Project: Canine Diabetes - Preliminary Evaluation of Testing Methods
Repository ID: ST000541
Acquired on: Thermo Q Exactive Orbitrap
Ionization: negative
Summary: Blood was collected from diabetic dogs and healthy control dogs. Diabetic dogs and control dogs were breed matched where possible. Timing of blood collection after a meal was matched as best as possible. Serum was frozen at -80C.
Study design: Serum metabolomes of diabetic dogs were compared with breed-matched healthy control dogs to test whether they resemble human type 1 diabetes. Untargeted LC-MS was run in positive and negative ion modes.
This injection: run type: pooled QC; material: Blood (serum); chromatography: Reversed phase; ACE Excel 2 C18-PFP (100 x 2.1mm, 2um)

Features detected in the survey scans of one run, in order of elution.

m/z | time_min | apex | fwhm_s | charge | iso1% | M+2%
280.9930 | 8.89 | 3.6e5 | 2 | 1 | 14 | 103
269.1393 | 8.89 | 1.8e5 | 2 | 1 | 15 | -
189.1132 | 8.89 | 1.1e5 | 2 | 1 | 11 | -
397.1501 | 8.89 | 5.3e5 | 3 | 1 | 21 | 4
158.9786 | 8.89 | 1.9e5 | 25 | - | - | -
214.1448 | 8.89 | 1.3e5 | 2 | 1 | 14 | -
236.0927 | 8.90 | 7.3e5 | 2 | 1 | 14 | 2
257.1394 | 8.90 | 2.1e5 | 2 | 1 | 14 | -
245.0124 | 8.90 | 9.9e4 | 4 | - | - | -
180.8996 | 8.90 | 9.7e4 | 25 | - | - | -
153.0920 | 8.91 | 3.6e5 | 3 | 1 | 10 | -
361.2231 | 8.93 | 2.4e5 | 3 | 1 | 21 | -
371.1069 | 8.93 | 1.2e5 | 2 | 1 | 23 | -
171.1027 | 8.94 | 1.4e5 | 2 | 1 | 12 | -
245.0487 | 8.94 | 3.7e5 | 3 | 1 | 12 | 5
233.0430 | 8.94 | 3.5e5 | 2 | 1 | 10 | -
211.0611 | 8.95 | 3.9e5 | 2 | 1 | 11 | -
262.0331 | 8.95 | 1.7e5 | 2 | 1 | 11 | -
159.1026 | 8.95 | 1.6e5 | 2 | 1 | 10 | -
119.9470 | 8.95 | 1.2e5 | 24 | - | - | -
348.2026 | 8.95 | 9.6e4 | 2 | 1 | 21 | -
199.0974 | 8.96 | 1.7e5 | 2 | 1 | 12 | -
207.0638 | 8.96 | 2.2e5 | 2 | 1 | 9 | -
141.0922 | 8.96 | 1.2e5 | 2 | 1 | 8 | -
197.9632 | 8.96 | 9.6e4 | 24 | - | - | -
189.1132 | 8.97 | 2.8e5 | 2 | 1 | 9 | -
175.9594 | 8.98 | 1.7e5 | 25 | - | - | -
267.1214 | 8.98 | 1.3e5 | 2 | 1 | 11 | -
180.9731 | 8.99 | 4.5e5 | 26 | - | - | -
385.1689 | 8.99 | 6.5e5 | 6 | - | - | -
229.1080 | 9.00 | 3.1e5 | 2 | 1 | 14 | -
231.1237 | 9.00 | 1.4e5 | 2 | 1 | 10 | -
219.0639 | 9.01 | 1.1e5 | 2 | - | - | -
361.2231 | 9.01 | 8.0e5 | 5 | 1 | 20 | 3
325.1422 | 9.01 | 6.3e5 | 2 | 1 | 15 | 35
419.1235 | 9.01 | 3.0e5 | 2 | 1 | 20 | 2
347.1241 | 9.01 | 2.6e5 | 2 | 1 | 15 | 33
269.1395 | 9.01 | 2.3e5 | 2 | 1 | 16 | -
425.1407 | 9.01 | 1.7e5 | 2 | 1 | 20 | -
141.0922 | 9.02 | 2.3e5 | 3 | 1 | 10 | -
171.0664 | 9.02 | 2.2e5 | 3 | 1 | 9 | -
273.1345 | 9.02 | 1.4e5 | 2 | 1 | 13 | -
207.0638 | 9.03 | 2.3e5 | 2 | 1 | 9 | 4
173.1182 | 9.03 | 1.5e5 | 2 | 1 | 9 | -
195.0661 | 9.03 | 9.6e4 | 3 | - | - | -
405.1764 | 9.04 | 1.5e5 | 2 | 1 | 23 | -
264.1241 | 9.04 | 1.4e5 | 2 | - | - | -
102.9566 | 9.04 | 4.9e5 | 30 | - | - | -
159.1026 | 9.05 | 2.4e5 | 5 | 1 | 10 | -
317.1142 | 9.05 | 2.5e5 | 4 | 1 | 16 | -
386.1722 | 9.05 | 1.5e5 | 7 | - | - | -
171.1027 | 9.06 | 7.7e5 | 2 | 1 | 10 | -
92.0250 | 9.06 | 1.5e5 | 8 | - | - | -
157.0870 | 9.06 | 2.0e5 | 3 | 1 | 9 | -
104.9537 | 9.07 | 1.8e5 | 30 | - | - | -
243.0329 | 9.07 | 1.3e5 | 4 | 1 | 12 | -
243.1236 | 9.07 | 1.1e5 | 3 | 1 | 12 | -
173.1182 | 9.10 | 1.7e5 | 2 | 1 | 10 | -
273.0074 | 9.10 | 1.0e5 | 4 | 1 | 14 | -
287.1501 | 9.10 | 1.8e5 | 2 | 1 | 14 | -
361.0816 | 9.10 | 1.8e5 | 2 | 1 | 16 | -
367.0985 | 9.10 | 1.0e5 | 2 | 1 | 16 | -
299.1111 | 9.10 | 7.0e5 | 2 | 1 | 14 | 2
269.1507 | 9.10 | 4.3e5 | 3 | 1 | 14 | -
248.9603 | 9.10 | 1.8e5 | 25 | 1 | 6 | -
267.1004 | 9.10 | 1.5e5 | 2 | 1 | 14 | 32
229.1080 | 9.11 | 5.5e5 | 2 | 1 | 12 | -
485.1665 | 9.11 | 1.6e5 | 2 | 1 | 25 | -
289.1656 | 9.12 | 6.4e5 | 2 | 1 | 16 | 2
267.0851 | 9.12 | 4.4e5 | 2 | 1 | 13 | -
329.0553 | 9.12 | 2.6e5 | 2 | 1 | 14 | -
245.1029 | 9.12 | 2.2e5 | 2 | 1 | 15 | -
235.0740 | 9.12 | 1.1e5 | 2 | 1 | 12 | 29
154.0874 | 9.14 | 4.8e5 | 2 | 1 | 8 | -
345.1553 | 9.14 | 2.7e5 | 2 | 1 | 16 | -
129.9758 | 9.14 | 1.5e5 | 27 | - | - | -
140.9862 | 9.14 | 1.1e5 | 27 | - | - | -
231.0780 | 9.15 | 4.1e5 | 2 | 1 | 13 | -
174.0559 | 9.15 | 9.8e4 | 2 | 1 | 11 | -
283.0279 | 9.16 | 1.7e5 | 4 | 1 | 16 | -
411.1295 | 9.17 | 5.0e5 | 3 | 1 | 21 | -
203.1292 | 9.17 | 2.4e5 | 2 | 1 | 13 | -
429.0688 | 9.17 | 2.1e5 | 2 | 1 | 19 | -
541.2652 | 9.17 | 3.0e5 | 2 | 1 | 24 | -
351.0529 | 9.17 | 1.4e5 | 2 | - | - | -
211.0185 | 9.17 | 1.0e5 | 2 | - | - | -
83.0494 | 9.18 | 6.3e5 | 2 | 1 | 5 | -
367.0983 | 9.18 | 5.8e5 | 2 | 1 | 17 | -
164.0354 | 9.18 | 4.9e5 | 2 | - | - | -
257.0122 | 9.18 | 2.5e5 | 4 | - | - | -
357.0703 | 9.18 | 1.4e5 | 2 | - | - | -
127.0401 | 9.18 | 1.3e5 | 2 | - | - | -
232.0221 | 9.18 | 9.9e4 | 1 | - | - | -
289.0821 | 9.18 | 7.0e5 | 2 | 1 | 12 | 32
277.1289 | 9.18 | 4.7e5 | 2 | 1 | 14 | -
547.2066 | 9.18 | 3.5e5 | 1 | 1 | 26 | -
71.0491 | 9.18 | 3.1e5 | 1 | - | - | -
331.0481 | 9.18 | 3.0e5 | 2 | 1 | 17 | -
553.2235 | 9.18 | 2.1e5 | 1 | 1 | 28 | -
321.0188 | 9.18 | 1.6e5 | 1 | - | - | -
